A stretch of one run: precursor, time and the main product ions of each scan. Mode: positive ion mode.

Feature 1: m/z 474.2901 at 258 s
{"peaks": [[124.0724, 11], [138.0880, 2], [154.1191, 2], [172.1287, 4], [180.0980, 100], [181.1012, 11], [303.1653, 23], [304.1679, 5], [346.1417, 3], [347.1006, 2]]}

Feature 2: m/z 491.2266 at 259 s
{"peaks": [[138.0326, 13], [155.0239, 100], [156.0439, 20], [169.0754, 18], [187.0860, 58], [213.0648, 61], [245.1265, 15], [266.1267, 15], [284.1374, 67], [285.1414, 16]]}

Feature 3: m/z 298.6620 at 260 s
{"peaks": [[91.0513, 18], [98.0029, 24], [117.0664, 19], [120.0773, 17], [138.0336, 100], [155.0237, 13], [169.0755, 14], [195.0548, 16], [250.1546, 89], [251.1577, 17]]}

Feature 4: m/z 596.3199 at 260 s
{"peaks": [[155.0238, 48], [187.0861, 40], [213.0651, 48], [250.1546, 45], [268.1650, 32], [284.1381, 100], [285.1411, 17], [285.1914, 57], [312.1326, 33], [410.2383, 25]]}

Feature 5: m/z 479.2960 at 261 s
{"peaks": [[167.1140, 100], [168.1169, 10], [195.1084, 18], [250.1530, 3], [358.1464, 3], [359.1543, 5], [383.0840, 15], [384.0868, 5], [463.0096, 5], [465.0137, 3]]}

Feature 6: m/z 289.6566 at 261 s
{"peaks": [[91.0510, 14], [107.0452, 13], [117.0662, 24], [129.0665, 14], [138.0337, 100], [139.0366, 9], [140.0488, 18], [195.0550, 10], [250.1544, 56], [251.1601, 8]]}

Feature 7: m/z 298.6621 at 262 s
{"peaks": [[91.0515, 21], [98.0030, 27], [117.0665, 22], [120.0774, 18], [138.0336, 100], [155.0238, 11], [169.0753, 13], [195.0546, 13], [250.1546, 77], [251.1581, 15]]}

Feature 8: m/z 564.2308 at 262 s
{"peaks": [[69.0310, 13], [113.0565, 21], [156.0076, 100], [199.0495, 11], [241.0962, 14], [245.1600, 19], [257.0910, 13], [392.1939, 16], [408.1895, 41], [409.1915, 11]]}

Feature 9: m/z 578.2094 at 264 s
{"peaks": [[69.0311, 12], [113.0563, 19], [156.0077, 100], [172.0027, 21], [202.1544, 15], [241.0957, 13], [245.1603, 32], [392.1938, 12], [406.1743, 15], [424.1844, 19]]}

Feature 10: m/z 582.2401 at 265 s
{"peaks": [[69.0307, 11], [108.0416, 12], [113.0565, 15], [129.0660, 11], [156.0072, 100], [172.0018, 16], [202.1554, 14], [241.0963, 14], [245.1604, 35], [406.1747, 12]]}

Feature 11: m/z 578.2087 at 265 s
{"peaks": [[69.0311, 23], [113.0558, 31], [156.0078, 100], [172.0020, 21], [202.1541, 16], [245.1596, 24], [261.1554, 17], [406.1735, 20], [422.1681, 31], [424.1819, 18]]}

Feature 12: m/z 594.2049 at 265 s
{"peaks": [[84.0778, 32], [156.0077, 89], [259.1402, 38], [260.1473, 37], [261.1536, 42], [263.1699, 73], [343.1621, 30], [344.1672, 30], [420.1823, 100], [421.1876, 31]]}

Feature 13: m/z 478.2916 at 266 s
{"peaks": [[156.0084, 1], [180.0984, 3], [358.1455, 1], [380.3261, 100], [381.3296, 30], [382.3335, 3], [398.3359, 29], [399.3400, 10], [478.2913, 29]]}

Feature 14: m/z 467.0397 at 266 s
{"peaks": [[226.0569, 2], [339.0941, 4], [352.1006, 8], [369.1041, 100], [370.1079, 33], [371.1112, 4], [449.0290, 22], [450.0321, 6], [451.0271, 21], [452.0298, 3]]}

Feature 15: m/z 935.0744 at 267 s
{"peaks": [[369.1040, 9], [370.1117, 9], [449.0296, 100], [450.0326, 23], [451.0276, 92], [452.0304, 20], [467.0394, 49], [468.0421, 12], [469.0377, 45], [470.0403, 10]]}

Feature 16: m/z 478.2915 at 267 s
{"peaks": [[221.1270, 7], [284.1962, 6], [285.1914, 13], [345.2129, 27], [380.3250, 100], [381.3292, 45], [382.3390, 11], [398.3358, 37], [399.3384, 11], [478.2917, 29]]}

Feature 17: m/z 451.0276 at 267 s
{"peaks": [[110.0675, 4], [156.0737, 7], [226.0588, 4], [309.1208, 14], [352.0961, 8], [369.1039, 100], [370.1084, 33], [406.3031, 5], [449.0294, 19], [451.0259, 22]]}

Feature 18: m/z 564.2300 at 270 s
{"peaks": [[69.0309, 23], [108.0411, 7], [113.0561, 30], [136.0719, 5], [156.0074, 100], [157.0104, 8], [218.1495, 9], [241.0955, 30], [408.1886, 41], [409.1917, 11]]}

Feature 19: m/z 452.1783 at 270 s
{"peaks": [[92.0474, 6], [107.0449, 4], [108.0411, 16], [136.0721, 6], [145.0605, 5], [156.0071, 100], [157.0109, 8], [162.0869, 6], [218.1497, 6], [241.0955, 12]]}

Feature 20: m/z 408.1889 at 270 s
{"peaks": [[92.0451, 8], [108.0409, 20], [127.1205, 5], [136.0729, 5], [156.0074, 100], [157.0091, 8], [162.0877, 5], [234.1450, 16], [241.0954, 12], [408.1856, 6]]}

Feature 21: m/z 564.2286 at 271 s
{"peaks": [[69.0310, 21], [108.0407, 9], [113.0561, 24], [156.0071, 100], [202.1540, 12], [241.0948, 27], [250.1534, 9], [391.2169, 10], [408.1873, 32], [409.1913, 9]]}

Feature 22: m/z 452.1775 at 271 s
{"peaks": [[110.0678, 61], [137.0935, 15], [156.0080, 100], [156.0732, 74], [166.0901, 15], [175.1436, 15], [404.2839, 68], [405.2905, 16], [406.2992, 55], [450.2890, 92]]}

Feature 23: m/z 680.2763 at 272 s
{"peaks": [[69.0303, 30], [113.0558, 62], [156.0065, 38], [241.0971, 29], [288.0480, 66], [392.1928, 97], [393.1955, 23], [524.2336, 100], [525.2385, 32], [585.3909, 21]]}

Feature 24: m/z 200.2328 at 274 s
{"peaks": [[114.1237, 3], [116.1399, 25], [117.1412, 2], [200.2327, 100]]}

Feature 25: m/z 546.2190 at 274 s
{"peaks": [[69.0309, 27], [84.0778, 41], [113.0559, 52], [125.1034, 24], [156.0076, 100], [241.0954, 29], [299.1699, 38], [300.1776, 27], [390.1788, 70], [390.2042, 54]]}

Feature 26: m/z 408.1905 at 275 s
{"peaks": [[92.0466, 7], [108.0412, 18], [136.0731, 8], [145.0613, 4], [156.0076, 100], [157.0109, 7], [158.0049, 4], [218.1504, 8], [241.0952, 10], [408.1921, 5]]}

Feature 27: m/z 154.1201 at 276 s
{"peaks": [[67.0510, 4], [93.0680, 2], [94.0722, 2], [95.0471, 2], [95.0835, 34], [109.0980, 5], [119.0831, 2], [154.1199, 100]]}

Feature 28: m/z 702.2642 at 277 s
{"peaks": [[107.0480, 3], [166.0857, 3], [180.1011, 6], [250.1547, 3], [591.3064, 3], [612.1874, 2], [612.2344, 13], [613.2329, 3], [700.2512, 7], [702.2632, 100]]}

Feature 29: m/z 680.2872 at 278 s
{"peaks": [[113.0566, 73], [192.1011, 51], [266.1005, 100], [288.0526, 34], [301.1555, 30], [303.1692, 39], [392.2000, 34], [408.1951, 41], [506.2288, 44], [524.2416, 39]]}

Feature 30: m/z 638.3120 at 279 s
{"peaks": [[113.0583, 40], [156.0102, 30], [166.0862, 29], [180.0997, 87], [185.1286, 30], [212.0709, 54], [331.1604, 78], [347.1953, 100], [512.2766, 54], [619.3472, 35]]}

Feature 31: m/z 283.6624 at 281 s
{"peaks": [[91.0528, 16], [105.0689, 6], [117.0686, 16], [120.0804, 16], [129.0686, 8], [140.0520, 100], [141.0550, 8], [183.0581, 28], [250.1596, 48], [251.1621, 9]]}

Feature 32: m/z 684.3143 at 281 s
{"peaks": [[181.0429, 21], [199.0536, 36], [250.1593, 31], [270.1264, 15], [311.1768, 20], [387.1938, 100], [388.1963, 25], [410.2456, 12], [468.2540, 17], [486.2618, 23]]}

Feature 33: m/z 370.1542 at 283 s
{"peaks": [[98.0051, 100], [117.0704, 16], [120.0794, 14], [126.0356, 14], [154.0318, 57], [197.0381, 14], [215.0483, 21], [250.1598, 98], [251.1628, 21], [268.1705, 25]]}

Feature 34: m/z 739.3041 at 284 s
{"peaks": [[191.1393, 27], [215.0499, 96], [250.1603, 67], [286.1245, 32], [288.1937, 43], [314.1205, 35], [426.1905, 100], [427.1914, 30], [481.2668, 26], [525.2561, 22]]}

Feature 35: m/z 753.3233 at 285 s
{"peaks": [[155.0280, 32], [169.0802, 15], [187.0907, 43], [213.0704, 38], [266.1339, 13], [284.1451, 100], [285.1493, 15], [312.1412, 45], [442.1845, 28], [750.3276, 18]]}

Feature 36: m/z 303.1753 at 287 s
{"peaks": [[148.0762, 7], [166.0878, 10], [214.1130, 8], [215.1201, 15], [228.1281, 8], [229.1357, 7], [230.1426, 15], [243.1523, 100], [244.1558, 12], [303.1743, 22]]}

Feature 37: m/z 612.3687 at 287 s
{"peaks": [[150.0926, 37], [168.1035, 100], [172.0803, 88], [213.1074, 38], [250.1620, 45], [275.1795, 41], [285.2006, 34], [293.1898, 61], [300.1788, 36], [301.1596, 32]]}

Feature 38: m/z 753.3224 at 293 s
{"peaks": [[155.0278, 14], [172.0434, 8], [203.0860, 42], [229.0658, 41], [300.1405, 100], [301.1435, 16], [328.1358, 52], [329.1387, 9], [426.1894, 27], [427.1929, 8]]}

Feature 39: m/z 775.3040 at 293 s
{"peaks": [[133.0852, 3], [177.1132, 2], [573.2227, 18], [574.2256, 6], [586.2556, 2], [701.2665, 41], [702.2703, 18], [703.2683, 7], [745.2930, 4], [775.3040, 100]]}

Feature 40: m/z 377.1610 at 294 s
{"peaks": [[98.0048, 100], [117.0687, 7], [154.0316, 16], [155.0270, 44], [172.0422, 31], [203.0846, 19], [229.0643, 29], [250.1597, 34], [268.1704, 10], [300.1389, 12]]}

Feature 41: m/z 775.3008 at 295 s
{"peaks": [[133.0856, 3], [573.2198, 20], [574.2228, 6], [575.2221, 2], [586.2517, 2], [701.2617, 44], [702.2657, 19], [703.2657, 8], [745.2875, 5], [775.2997, 100]]}

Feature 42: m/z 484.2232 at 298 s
{"peaks": [[108.0416, 38], [156.0082, 100], [162.1097, 18], [202.1579, 14], [212.1033, 27], [214.1196, 17], [238.1183, 13], [327.2042, 27], [329.2187, 33], [383.1219, 18]]}

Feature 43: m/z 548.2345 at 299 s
{"peaks": [[69.0309, 31], [113.0561, 48], [120.0772, 11], [125.1035, 12], [156.0076, 100], [239.0798, 15], [241.0966, 16], [390.1792, 54], [391.1798, 12], [392.1925, 19]]}

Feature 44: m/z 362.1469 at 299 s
{"peaks": [[98.0027, 77], [117.0665, 12], [120.0770, 13], [138.0334, 59], [181.0389, 36], [199.0487, 22], [250.1543, 100], [251.1571, 21], [268.1647, 32], [285.1912, 9]]}

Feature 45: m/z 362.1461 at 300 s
{"peaks": [[98.0023, 100], [117.0658, 18], [120.0768, 17], [138.0328, 67], [181.0382, 35], [199.0486, 18], [250.1531, 98], [251.1565, 21], [268.1635, 27], [285.1895, 8]]}

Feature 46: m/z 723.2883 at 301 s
{"peaks": [[181.0385, 32], [199.0486, 71], [250.1531, 66], [270.1211, 33], [298.1154, 28], [311.1687, 24], [426.1764, 100], [427.1797, 29], [481.2543, 30], [525.2435, 28]]}

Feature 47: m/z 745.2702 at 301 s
{"peaks": [[89.0567, 22], [124.0763, 13], [133.0815, 42], [144.0725, 11], [177.1071, 17], [573.2057, 22], [687.2296, 53], [688.2314, 22], [689.2286, 10], [745.2695, 100]]}

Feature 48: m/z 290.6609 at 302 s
{"peaks": [[91.0503, 13], [117.0651, 14], [120.0761, 11], [129.0648, 7], [140.0476, 100], [141.0507, 9], [171.0890, 9], [197.0679, 13], [250.1515, 51], [251.1549, 10]]}

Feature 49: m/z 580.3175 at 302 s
{"peaks": [[140.0476, 43], [171.0892, 53], [195.0523, 15], [197.0679, 95], [250.1516, 47], [268.1405, 100], [269.1437, 18], [285.1878, 41], [296.1340, 31], [410.2332, 22]]}

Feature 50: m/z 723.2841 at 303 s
{"peaks": [[169.0734, 38], [181.0372, 37], [199.0474, 85], [250.1514, 90], [270.1187, 31], [298.1134, 41], [311.1629, 29], [426.1741, 100], [481.2463, 23], [525.2409, 25]]}

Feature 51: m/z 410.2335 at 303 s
{"peaks": [[91.0500, 15], [105.0640, 8], [117.0649, 19], [120.0741, 7], [129.0671, 7], [250.1513, 100], [251.1548, 27], [276.1317, 13], [375.1931, 7], [392.2217, 7]]}

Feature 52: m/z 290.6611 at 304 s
{"peaks": [[91.0502, 13], [117.0650, 15], [120.0760, 11], [129.0647, 6], [140.0476, 100], [141.0506, 8], [171.0893, 8], [197.0676, 11], [250.1514, 44], [251.1551, 8]]}

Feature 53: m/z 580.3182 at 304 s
{"peaks": [[133.0808, 12], [140.0476, 47], [171.0891, 54], [197.0679, 100], [250.1515, 44], [268.1406, 88], [269.1441, 15], [285.1874, 34], [296.1346, 26], [410.2335, 16]]}

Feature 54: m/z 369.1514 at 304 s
{"peaks": [[98.0016, 50], [107.0440, 8], [138.0331, 7], [140.0476, 100], [141.0497, 9], [142.0420, 6], [171.0895, 18], [197.0690, 34], [266.1460, 15], [268.1416, 9]]}

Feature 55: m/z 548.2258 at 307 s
{"peaks": [[69.0298, 18], [108.0392, 6], [113.0544, 28], [120.0751, 6], [156.0048, 100], [157.0077, 8], [202.1511, 10], [241.0915, 35], [392.1872, 66], [393.1903, 18]]}

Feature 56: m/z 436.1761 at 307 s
{"peaks": [[92.0447, 5], [108.0392, 14], [120.0751, 7], [129.0637, 4], [146.0902, 4], [156.0047, 100], [157.0073, 8], [202.1512, 7], [241.0914, 11], [392.1870, 6]]}

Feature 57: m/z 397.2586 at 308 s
{"peaks": [[92.0452, 15], [108.0394, 27], [120.0762, 15], [156.0063, 33], [157.0061, 32], [158.0012, 100], [159.0052, 27], [202.1489, 9], [243.0934, 8], [397.2551, 8]]}

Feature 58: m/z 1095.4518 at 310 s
{"peaks": [[69.0299, 4], [113.0545, 26], [156.0051, 5], [241.0922, 8], [245.1563, 3], [392.1883, 100], [393.1911, 23], [394.1881, 7], [436.1765, 8], [548.2260, 4]]}

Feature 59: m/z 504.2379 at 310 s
{"peaks": [[69.0296, 18], [113.0545, 16], [130.0797, 13], [147.1047, 15], [156.0049, 100], [202.1540, 12], [241.0912, 29], [273.1115, 11], [392.1865, 38], [393.1986, 11]]}

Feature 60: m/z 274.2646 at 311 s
{"peaks": [[85.0241, 10], [88.0719, 6], [95.0801, 3], [102.0845, 5], [106.0808, 8], [107.0823, 4], [162.1049, 5], [230.2424, 3], [256.2538, 20], [274.2643, 100]]}

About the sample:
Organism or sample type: Homo sapiens
Acquired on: maXis
Study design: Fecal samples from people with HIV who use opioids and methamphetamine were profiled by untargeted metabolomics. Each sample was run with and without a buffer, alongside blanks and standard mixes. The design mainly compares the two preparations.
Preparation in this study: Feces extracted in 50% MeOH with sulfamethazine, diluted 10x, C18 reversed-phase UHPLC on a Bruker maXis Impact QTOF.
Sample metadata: material: feces; method: C18 RP-UHPLC, Bruker maXis Impact; extract: 50% methanol; treatment: no buffer; clinical group: HIV infection with opioid and methamphetamine addiction
Study: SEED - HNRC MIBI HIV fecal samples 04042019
